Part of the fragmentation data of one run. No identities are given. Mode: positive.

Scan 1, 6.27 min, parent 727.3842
#mass/charge	intensity
87.043	9
111.048	7
137.030	6
147.062	8
238.289	9
254.106	7
336.198	6
339.263	8
385.156	6
429.224	13
431.272	6
437.207	10
441.213	9
469.214	6
478.084	7
487.208	6
499.351	6
557.264	7
559.754	6
591.193	6
598.303	8
602.013	6
608.864	6
625.389	8
631.135	7
642.231	6
690.836	6
727.384	100

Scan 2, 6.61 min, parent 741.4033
#mass/charge	intensity
120.052	8
125.094	9
137.029	14
186.118	12
203.056	10
205.039	9
237.044	11
285.105	9
288.874	11
304.013	8
316.101	10
354.949	10
378.003	11
418.897	8
420.090	9
467.514	10
482.734	9
485.901	9
523.184	9
526.226	11
532.176	10
534.137	8
561.609	9
588.955	10
622.038	12
623.839	9
650.744	11
741.401	100

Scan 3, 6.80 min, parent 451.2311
#mass/charge	intensity
93.069	18
97.993	11
100.112	14
147.036	10
163.111	13
169.099	10
173.096	11
177.174	13
178.059	11
231.071	10
241.121	11
245.064	11
250.169	10
255.935	14
263.164	11
269.174	10
271.914	12
294.061	10
305.322	11
310.814	10
322.860	10
331.219	12
345.898	10
346.124	11
363.283	12
417.052	10
418.515	13
451.229	100

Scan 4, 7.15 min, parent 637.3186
#mass/charge	intensity
142.938	7
171.062	6
236.974	5
239.041	5
243.063	7
251.987	6
253.124	5
256.218	5
267.933	5
275.912	5
277.112	6
297.099	5
315.200	5
323.021	6
324.086	6
328.187	7
337.965	5
361.175	5
367.258	5
379.876	6
413.265	6
415.977	5
421.037	5
476.686	6
479.781	5
581.702	6
630.561	5
637.313	100

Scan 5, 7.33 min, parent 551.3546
#mass/charge	intensity
80.949	8
95.010	5
111.044	5
127.035	6
135.005	5
152.076	9
155.066	5
156.952	5
171.062	5
176.120	5
195.004	6
199.930	5
208.116	6
214.110	8
266.948	5
272.144	5
281.111	5
283.075	5
308.009	7
354.874	6
371.070	5
395.186	6
407.236	5
439.269	7
466.261	5
477.237	5
516.354	5
551.354	100

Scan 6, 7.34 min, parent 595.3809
#mass/charge	intensity
104.107	10
122.058	8
153.064	7
172.112	10
173.078	8
194.929	8
218.159	9
221.034	9
222.894	14
236.192	9
301.167	7
305.892	7
311.116	7
349.937	10
351.210	8
359.251	8
368.142	9
371.867	7
375.245	8
384.022	9
420.788	9
438.861	7
441.334	7
504.518	9
510.277	8
525.288	8
559.280	8
595.380	100

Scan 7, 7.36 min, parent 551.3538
#mass/charge	intensity
115.966	9
129.056	8
170.082	11
171.070	9
172.105	9
206.831	8
216.093	7
231.023	7
245.058	8
279.893	9
286.048	9
297.072	10
310.969	9
327.226	7
328.897	7
337.110	8
350.957	7
367.266	10
375.236	9
377.864	7
383.053	9
397.990	8
404.881	7
414.260	7
423.660	9
464.108	7
470.292	10
551.354	100

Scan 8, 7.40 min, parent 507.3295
#mass/charge	intensity
151.107	10
160.006	11
185.116	11
207.051	10
213.059	9
215.089	9
217.953	10
227.120	12
237.091	9
243.120	10
260.166	8
260.940	9
316.932	9
320.909	11
323.178	9
328.842	9
335.117	9
341.235	10
344.856	10
371.794	9
385.009	12
408.984	9
418.166	10
431.244	9
432.012	10
469.335	11
487.806	10
507.326	100

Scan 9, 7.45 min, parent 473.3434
#mass/charge	intensity
153.985	10
157.030	11
160.099	11
173.133	20
189.160	9
195.126	8
205.158	10
209.979	11
228.050	7
228.110	7
240.930	7
243.082	7
275.081	9
281.165	9
292.070	7
296.949	7
299.190	8
310.009	7
311.137	9
312.176	7
339.220	7
340.081	9
357.180	8
358.313	8
363.166	8
380.187	8
402.169	7
473.342	100

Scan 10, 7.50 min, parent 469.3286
#mass/charge	intensity
88.951	7
131.996	11
143.031	8
144.101	7
154.057	8
184.889	7
194.996	7
196.905	7
199.026	8
201.163	9
230.953	9
237.127	11
241.949	8
254.874	8
280.955	9
283.882	10
294.320	9
297.086	11
325.115	7
349.283	7
368.028	10
371.013	8
372.884	7
393.186	12
393.213	10
411.283	9
429.310	8
469.327	100

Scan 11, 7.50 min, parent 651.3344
#mass/charge	intensity
117.075	9
130.071	9
142.948	8
147.123	9
156.997	7
166.919	6
186.118	8
197.126	8
222.888	6
245.157	8
245.958	6
248.208	8
273.182	6
273.224	7
317.226	7
324.961	7
327.298	6
371.191	9
382.135	7
427.737	9
497.124	7
501.954	8
511.239	9
516.002	7
596.123	6
648.434	7
649.454	10
651.334	100

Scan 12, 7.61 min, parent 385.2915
#mass/charge	intensity
140.998	5
146.074	5
155.011	6
159.021	8
176.966	4
186.998	5
188.958	5
189.114	4
228.909	5
233.155	8
234.910	7
242.980	4
243.057	4
269.057	5
272.049	6
289.984	6
295.190	5
310.009	6
324.319	16
325.326	11
326.320	6
326.942	6
328.273	5
343.223	6
346.272	4
366.283	6
383.259	5
385.294	100

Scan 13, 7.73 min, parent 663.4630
#mass/charge	intensity
80.951	11
127.043	8
162.054	6
164.922	7
222.891	6
254.109	7
291.235	6
311.056	6
314.964	7
365.937	7
377.157	7
379.904	7
405.346	7
416.797	9
422.912	7
423.194	6
455.323	7
455.981	7
459.034	7
461.965	7
489.815	7
527.541	7
556.195	8
565.083	7
585.203	7
597.332	6
607.384	10
663.463	100

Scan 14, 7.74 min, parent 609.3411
#mass/charge	intensity
101.061	11
129.917	16
172.095	14
173.099	9
179.106	8
192.922	9
211.142	8
244.986	9
254.095	9
259.087	11
275.001	9
277.139	9
301.188	9
303.200	9
309.038	10
310.065	9
317.917	9
321.939	10
323.110	9
343.868	9
353.247	12
362.984	10
381.266	9
384.904	10
450.934	9
499.796	9
550.928	10
609.338	100

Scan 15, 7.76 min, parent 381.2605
#mass/charge	intensity
97.991	6
123.119	4
145.045	4
172.099	6
180.894	6
191.101	5
217.088	4
222.093	5
236.928	4
239.057	4
241.971	4
244.924	6
249.083	6
256.890	4
264.055	5
280.102	6
284.136	4
289.997	7
315.137	4
317.984	5
320.161	5
321.137	4
324.323	4
325.122	5
326.992	4
343.217	7
345.241	4
381.261	100

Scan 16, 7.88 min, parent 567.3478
#mass/charge	intensity
96.925	9
142.902	7
172.091	7
185.065	8
195.143	6
213.015	7
219.087	8
222.903	7
233.167	8
247.038	7
249.865	8
254.084	7
257.094	7
293.066	6
305.885	7
306.142	7
321.229	9
355.178	8
420.996	9
441.209	9
468.173	7
470.344	9
495.319	7
525.101	8
564.454	6
565.279	7
565.329	7
567.350	100

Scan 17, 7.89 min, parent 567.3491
#mass/charge	intensity
125.032	6
126.947	8
162.011	7
164.930	6
172.109	12
176.976	6
183.036	6
201.129	6
206.008	7
212.097	6
223.031	7
240.177	6
245.067	6
271.079	9
274.889	6
282.119	9
306.880	6
310.303	7
336.822	8
441.205	10
449.259	9
477.133	7
477.989	6
482.795	7
495.299	9
501.393	6
536.262	6
567.348	100

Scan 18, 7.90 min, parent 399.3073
#mass/charge	intensity
46.990	10
115.962	11
116.972	17
117.958	9
121.065	9
125.991	10
131.095	15
131.973	9
132.987	9
137.097	9
137.969	8
143.081	9
147.085	9
160.124	8
161.026	9
161.943	9
171.013	9
173.078	8
189.122	10
199.118	11
220.127	8
245.939	9
254.100	11
256.989	9
318.130	10
325.251	9
358.946	9
399.307	100

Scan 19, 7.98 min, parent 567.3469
#mass/charge	intensity
132.988	8
149.059	8
172.094	7
178.089	7
207.919	7
210.057	7
268.982	7
269.037	8
274.919	8
278.979	7
310.296	9
317.170	8
317.811	8
343.216	7
347.072	8
349.238	7
355.921	8
360.021	8
360.760	8
392.740	7
408.815	7
425.971	7
438.225	8
441.205	11
450.027	7
495.288	12
498.806	7
567.348	100

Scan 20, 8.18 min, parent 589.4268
#mass/charge	intensity
177.034	4
198.863	4
200.996	4
245.039	4
270.098	4
284.944	4
294.794	4
300.881	4
305.211	4
317.882	4
318.116	4
351.288	4
352.926	4
353.068	5
362.965	5
364.933	4
371.055	4
386.954	5
387.001	4
390.973	4
402.867	5
411.367	4
425.007	4
465.342	4
493.341	4
571.091	4
587.581	4
589.425	100

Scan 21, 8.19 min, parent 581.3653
#mass/charge	intensity
89.058	7
112.956	7
133.084	9
133.979	9
172.117	6
177.115	10
184.888	9
220.056	6
222.002	6
224.887	7
232.909	7
238.925	11
240.843	7
245.107	8
245.996	7
264.821	24
276.272	7
278.753	7
282.076	7
288.156	7
354.964	6
378.212	7
378.338	9
441.138	7
449.786	7
458.340	7
503.358	9
581.366	100

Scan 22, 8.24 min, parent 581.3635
#mass/charge	intensity
133.081	2
172.101	2
197.120	2
200.968	3
205.104	2
215.104	3
225.983	2
232.003	2
254.102	3
269.138	2
284.810	2
284.861	2
285.935	3
288.189	2
304.038	2
313.093	2
315.847	2
350.957	2
363.041	2
368.856	3
372.204	2
413.734	2
424.106	2
455.227	5
499.965	2
565.182	3
577.863	2
581.365	100

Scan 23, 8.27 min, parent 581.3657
#mass/charge	intensity
105.073	4
128.960	4
129.050	4
139.029	4
180.100	3
181.106	4
193.055	4
256.887	3
312.991	3
313.325	4
327.931	3
329.062	4
345.048	3
349.240	3
353.075	3
363.037	4
378.796	4
382.928	4
385.286	4
412.263	4
428.218	3
433.791	3
455.237	7
456.229	3
459.322	4
467.154	4
526.250	4
581.365	100

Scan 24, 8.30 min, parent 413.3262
#mass/charge	intensity
89.060	9
121.102	8
125.057	7
136.086	8
146.057	7
146.095	8
158.055	8
162.906	8
175.111	12
178.992	9
179.112	8
185.097	7
188.024	8
190.127	8
201.154	8
233.896	8
245.155	11
247.177	7
272.059	7
272.095	9
277.099	10
283.202	7
285.190	10
315.130	7
346.283	10
361.111	7
372.205	8
413.324	100

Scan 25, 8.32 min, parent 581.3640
#mass/charge	intensity
111.044	2
156.945	1
162.908	2
164.923	2
167.076	2
184.886	3
203.034	2
215.124	1
232.024	2
249.893	2
255.001	2
270.870	1
282.113	2
286.104	2
286.915	2
312.921	2
353.203	2
376.941	1
378.738	2
437.106	2
441.322	1
456.235	2
463.315	2
498.251	2
523.285	2
574.613	1
579.341	2
581.364	100

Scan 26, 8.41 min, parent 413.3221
#mass/charge	intensity
101.063	8
105.069	9
122.012	8
131.082	6
137.132	7
145.107	10
160.076	6
162.052	7
166.101	8
172.112	7
175.001	9
180.912	6
184.889	6
195.090	8
201.013	6
208.926	8
221.194	9
225.971	6
237.158	7
270.127	7
272.137	8
275.084	8
282.273	10
289.283	9
310.849	8
352.358	10
370.886	7
413.322	100

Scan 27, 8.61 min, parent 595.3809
#mass/charge	intensity
80.951	6
125.037	6
143.083	6
166.016	5
184.891	4
188.999	5
197.115	4
208.917	5
214.148	5
216.029	5
255.217	4
265.067	5
286.836	4
301.198	7
308.031	5
313.107	5
327.240	4
339.183	4
342.262	5
344.170	5
345.954	5
364.186	5
396.864	5
409.201	4
469.258	4
472.157	4
591.221	5
595.379	100

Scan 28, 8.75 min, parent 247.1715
#mass/charge	intensity
84.063	6
107.063	15
124.089	100
125.090	8
131.955	6
135.094	4
143.098	6
146.088	6
148.092	25
149.084	5
149.110	5
158.103	5
162.066	6
163.117	5
164.147	5
165.114	7
171.068	4
176.071	6
177.091	5
179.113	4
186.109	5
188.080	4
189.077	4
198.819	4
199.131	6
229.105	4
231.145	4
232.126	5

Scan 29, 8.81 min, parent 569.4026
#mass/charge	intensity
87.046	8
90.067	8
153.109	6
161.054	6
179.933	5
196.064	6
228.997	7
231.734	6
250.879	5
267.108	6
274.057	6
284.852	6
297.094	7
297.835	5
302.139	6
303.821	5
317.263	6
327.342	5
333.257	6
342.095	6
350.277	6
351.159	6
364.931	5
430.754	6
511.161	5
567.342	7
567.513	6
569.404	100

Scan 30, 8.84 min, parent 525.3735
#mass/charge	intensity
118.970	5
130.053	5
147.051	8
156.950	5
159.996	5
162.992	5
172.101	4
184.890	9
186.900	7
208.002	4
231.077	4
233.012	5
239.134	6
246.968	4
282.029	5
284.819	5
292.087	5
298.338	5
300.884	5
302.801	5
345.314	5
381.323	5
399.784	5
507.430	5
522.582	6
522.614	8
523.597	5
525.374	100

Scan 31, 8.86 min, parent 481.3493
#mass/charge	intensity
107.967	5
141.097	6
149.088	8
161.127	6
167.992	7
172.095	8
184.886	11
190.088	6
194.084	6
196.863	6
223.108	6
232.188	8
234.928	7
298.129	6
311.123	6
330.800	5
339.145	7
356.187	5
357.219	6
389.814	5
403.794	6
408.815	6
441.130	6
454.839	5
463.203	5
479.320	8
479.360	5
481.349	100

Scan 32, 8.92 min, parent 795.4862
#mass/charge	intensity
96.917	7
162.903	7
177.106	10
212.090	10
236.775	7
247.160	7
257.052	7
291.106	7
291.211	8
312.935	7
355.988	7
402.935	7
407.333	7
415.041	7
427.314	7
484.269	7
499.378	8
500.685	8
523.007	7
550.821	7
620.552	7
621.429	8
629.344	7
653.690	7
658.079	7
681.219	7
746.909	10
795.486	100

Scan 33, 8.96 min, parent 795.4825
#mass/charge	intensity
111.041	6
130.064	5
162.908	5
168.039	6
207.091	5
284.806	7
311.968	5
326.794	4
326.827	7
342.763	5
343.783	9
365.108	5
375.121	5
401.946	5
407.887	6
421.179	5
424.995	6
428.190	5
455.187	7
455.217	5
476.651	5
488.728	5
516.119	5
568.913	5
706.111	5
722.439	5
727.160	6
795.483	100

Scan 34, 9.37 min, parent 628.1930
#mass/charge	intensity
184.890	13
205.124	15
223.062	84
224.065	23
225.041	56
267.004	15
268.003	14
281.050	42
282.053	25
283.043	13
285.012	46
286.010	14
299.061	92
300.065	16
301.059	13
303.022	14
341.017	18
355.070	100
356.072	39
357.064	34
358.071	17
359.027	34
371.101	28
372.113	17
391.107	12
429.086	18
429.174	17
626.658	13

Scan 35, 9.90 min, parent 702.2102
#mass/charge	intensity
82.945	16
147.068	16
149.042	16
165.075	19
197.087	15
209.035	14
223.064	47
225.046	28
254.102	14
267.004	21
281.055	43
285.009	62
297.085	26
299.060	45
300.066	15
324.989	19
341.018	30
342.013	15
355.069	100
356.071	49
357.068	37
359.029	49
360.029	18
371.100	35
429.087	15
430.088	19
431.083	16
445.125	18

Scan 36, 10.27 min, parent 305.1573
#mass/charge	intensity
107.091	9
110.076	6
113.066	8
118.068	8
158.967	9
166.109	8
169.074	6
175.117	7
179.096	7
181.947	7
189.104	8
190.838	6
195.094	8
205.068	6
223.183	8
224.140	7
235.923	7
238.109	9
243.030	6
244.119	7
249.127	9
253.907	6
276.128	7
281.029	12
287.128	8
303.114	8
303.144	18
305.156	100

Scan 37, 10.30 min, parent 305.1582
#mass/charge	intensity
84.081	11
105.074	11
109.077	9
113.059	9
117.964	11
120.074	8
122.100	10
126.125	8
149.120	10
158.964	8
169.069	8
171.058	8
171.118	10
173.113	8
174.069	9
176.863	9
206.094	8
217.889	7
233.908	8
235.914	8
238.069	10
248.062	9
248.171	8
255.974	10
260.102	10
262.108	8
291.111	8
305.158	100

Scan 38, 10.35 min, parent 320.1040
#mass/charge	intensity
121.083	9
137.084	13
141.110	10
146.110	9
148.114	10
151.057	11
158.098	9
159.125	12
160.120	14
162.035	11
174.059	12
175.079	10
176.145	66
177.146	9
182.070	10
184.051	11
186.054	11
198.110	10
202.160	10
214.085	12
217.118	9
225.145	9
237.092	10
252.117	100
253.117	22
254.111	44
255.119	12
307.062	9

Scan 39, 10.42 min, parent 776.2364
#mass/charge	intensity
149.044	13
190.904	8
199.021	8
223.065	24
225.046	11
267.004	10
281.050	22
282.054	12
285.012	11
287.003	8
298.085	10
299.061	40
300.061	11
301.063	8
341.021	9
355.071	100
356.071	23
357.066	13
358.073	12
359.030	31
360.032	12
371.104	31
372.105	12
415.041	8
429.090	20
430.091	8
445.123	14
447.119	12

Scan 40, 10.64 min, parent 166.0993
#mass/charge	intensity
83.024	5
83.063	5
91.053	5
93.062	6
95.062	5
106.063	4
107.060	14
108.052	7
109.040	5
110.085	6
117.057	4
121.044	4
121.077	8
122.088	4
123.083	5
124.088	100
124.111	5
125.071	5
125.092	20
127.051	4
131.056	4
133.042	4
134.075	6
137.106	7
138.118	4
149.109	4
164.077	4
166.100	5

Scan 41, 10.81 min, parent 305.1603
#mass/charge	intensity
110.062	10
113.060	11
120.926	9
129.072	10
134.945	10
141.995	11
146.100	12
163.098	9
167.019	8
169.034	8
177.161	9
178.941	8
180.948	10
186.066	9
196.958	7
200.104	7
204.181	8
205.121	9
206.156	7
224.107	9
236.161	8
249.142	9
251.218	12
251.911	8
258.112	8
262.126	10
263.111	15
305.160	100

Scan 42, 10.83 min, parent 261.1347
#mass/charge	intensity
81.044	12
97.077	16
110.075	14
123.083	13
132.085	12
133.075	19
147.065	17
147.081	12
147.106	11
148.084	13
148.966	18
154.074	12
158.090	14
161.111	13
163.121	13
172.076	11
174.147	13
175.064	13
175.106	13
177.082	19
189.103	12
194.020	11
201.056	16
203.136	12
215.138	12
217.116	17
259.225	15
261.135	100

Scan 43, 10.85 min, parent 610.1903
#mass/charge	intensity
149.048	14
150.046	9
167.059	15
195.063	9
221.089	60
239.100	23
240.100	10
260.019	10
267.008	13
268.982	10
281.051	33
285.014	70
286.014	17
287.016	17
299.068	16
300.068	17
301.061	13
346.976	15
355.075	100
355.153	12
356.077	57
357.076	11
373.088	13
415.043	15
416.038	13
419.004	17
442.335	10
493.043	9

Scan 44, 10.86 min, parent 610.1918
#mass/charge	intensity
107.970	11
147.065	14
149.047	19
155.107	10
157.808	10
167.063	18
207.040	10
221.087	10
239.095	11
240.101	11
241.099	10
267.005	16
268.987	14
281.052	15
285.016	36
299.069	40
300.062	22
314.130	10
326.973	17
355.075	100
356.077	41
357.071	25
400.985	12
415.051	11
416.039	14
420.005	13
489.065	19
607.307	12

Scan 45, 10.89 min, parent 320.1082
#mass/charge	intensity
121.087	8
123.079	8
134.100	8
135.011	11
148.938	8
149.086	7
153.052	7
158.070	7
160.112	11
174.092	10
174.129	8
176.146	51
177.148	8
184.055	8
204.141	9
212.117	7
213.123	15
215.107	8
237.116	9
240.129	16
252.120	100
252.980	8
254.115	16
255.127	8
263.126	8
279.156	8
293.183	7
318.231	13

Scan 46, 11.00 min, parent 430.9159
#mass/charge	intensity
90.978	65
123.047	7
123.942	9
157.187	8
158.965	100
159.961	8
161.019	7
161.138	9
162.904	7
170.025	8
179.984	8
182.899	9
184.886	12
197.138	8
226.953	86
227.034	7
233.026	8
250.133	7
268.069	7
268.162	8
295.059	7
302.105	8
309.087	9
343.295	9
363.070	7
377.156	8
428.266	8
429.311	7

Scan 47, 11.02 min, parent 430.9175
#mass/charge	intensity
87.048	5
90.978	83
144.986	5
158.966	100
160.970	4
168.138	5
170.041	7
184.890	5
194.108	5
214.025	5
215.036	8
226.027	5
226.953	53
229.005	6
230.017	9
243.066	6
251.135	5
268.064	5
269.063	5
270.052	6
276.084	5
286.012	5
293.072	5
313.202	5
332.120	5
352.261	6
386.883	5
429.317	5

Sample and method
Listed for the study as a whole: Homo sapiens, Rattus norvegicus
MS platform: maXis
Preparation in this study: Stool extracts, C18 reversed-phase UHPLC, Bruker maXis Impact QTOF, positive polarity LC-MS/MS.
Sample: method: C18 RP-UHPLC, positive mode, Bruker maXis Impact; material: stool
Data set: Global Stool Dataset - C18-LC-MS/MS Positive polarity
